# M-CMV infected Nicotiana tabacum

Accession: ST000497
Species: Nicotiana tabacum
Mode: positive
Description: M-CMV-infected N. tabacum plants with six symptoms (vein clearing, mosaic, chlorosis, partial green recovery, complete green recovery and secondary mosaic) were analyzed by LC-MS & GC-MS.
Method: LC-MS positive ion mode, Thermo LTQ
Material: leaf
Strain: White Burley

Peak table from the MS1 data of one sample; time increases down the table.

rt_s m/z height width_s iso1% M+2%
181 409.4 4.8e4 2 37 -
181 188.1 2.9e4 3 - -
181 286.4 2.7e4 3 - -
181 464.3 1.8e4 3 - -
181 207.1 1.8e4 4 - -
181 386.5 1.4e4 2 - -
181 438.4 1.4e4 3 - -
181 404.1 1.3e4 3 - -
181 469.5 1.1e4 3 - -
181 213.1 2.2e4 3 - -
181 220.2 1.7e4 3 - -
181 215.1 1.7e4 12 - -
181 312.4 1.6e4 3 - -
181 537.4 1.1e4 3 - -
182 219.2 6.0e4 2 - -
182 414.2 2.4e4 2 - -
182 415.3 2.1e4 2 - -
182 519.1 1.9e4 3 50 -
182 313.4 1.8e4 3 - -
182 443.4 3.8e4 2 20 -
182 142.1 3.1e4 2 - -
182 454.4 1.8e4 2 37 -
182 559.4 1.4e4 2 39 -
183 195.2 5.4e4 12 - -
183 193.9 1.6e4 7 - -
183 405.4 1.5e4 4 - -
183 307.3 1.3e4 3 - -
183 446.4 1.3e4 2 - -
183 321.3 1.2e4 3 - -
183 252.3 4.7e4 2 28 -
183 209.2 2.9e4 3 - -
183 496.4 2.1e4 3 - -
184 192.2 1.7e4 3 - -
184 666.8 1.3e4 1 - -
184 144.1 1.1e4 15 - -
185 182.2 6.0e4 2 - -
185 138.0 2.5e4 2 - -
185 183.1 2.0e4 13 - -
185 668.7 1.5e4 4 - -
185 162.1 5.0e4 2 - -
185 736.1 2.9e4 2 - -
185 145.1 2.7e4 4 - -
185 375.3 2.6e4 2 36 24
185 768.3 1.8e4 2 - -
185 369.4 1.6e4 2 - -
185 243.2 1.3e4 4 - -
185 401.1 2.9e4 6 34 -
186 540.2 1.3e4 2 - -
186 282.2 1.2e4 4 - -
187 218.1 4.0e4 3 - -
187 315.3 2.9e4 2 - -
187 303.5 2.0e4 10 - -
187 596.5 1.5e4 3 33 -
187 284.3 1.4e4 5 - -
187 266.1 4.3e4 2 - -
187 437.4 1.7e4 3 35 -
188 347.5 1.9e4 5 - -
188 104.0 1.7e4 49 - -
188 261.2 1.3e4 2 - -
188 309.3 1.1e4 11 - -
188 423.3 6.4e4 2 21 11
188 346.3 3.5e4 2 - -
188 418.3 2.2e4 2 37 -
189 105.2 2.7e4 6 - -
189 552.5 1.9e4 2 41 -
190 271.3 1.8e4 5 - -
190 390.4 1.8e4 2 - -
190 257.2 1.5e4 3 - -
190 412.3 1.5e4 3 - -
190 388.3 1.3e4 3 - -
190 323.3 1.3e4 2 - -
190 519.3 1.1e4 3 - -
190 301.3 2.6e4 26 - -
190 116.0 2.1e4 27 - -
190 340.2 2.0e4 2 - -
190 432.3 1.7e4 2 - -
190 356.1 1.7e4 2 - -
190 260.2 1.6e4 2 - -
190 127.1 1.4e4 37 - -
190 324.3 1.4e4 12 - -
190 177.2 1.1e4 5 - -
191 371.3 4.6e4 2 28 -
191 366.2 2.4e4 2 - -
191 316.3 1.7e4 3 - -
191 176.1 1.6e4 13 - -
191 318.4 1.1e4 3 - -
191 405.4 2.4e4 2 - -
191 250.2 1.2e4 3 - -
192 554.2 6.1e4 1 28 -
192 559.4 3.2e4 2 33 -
192 299.2 2.2e4 2 - -
192 85.1 1.9e4 15 - -
192 600.5 1.9e4 5 42 -
192 344.3 1.4e4 2 - -
192 272.2 1.5e4 3 - -
192 222.2 1.4e4 2 - -
192 379.2 1.2e4 2 - -
192 686.7 1.1e4 5 - -
193 688.3 6.2e4 2 36 10
193 347.3 1.4e4 9 - -
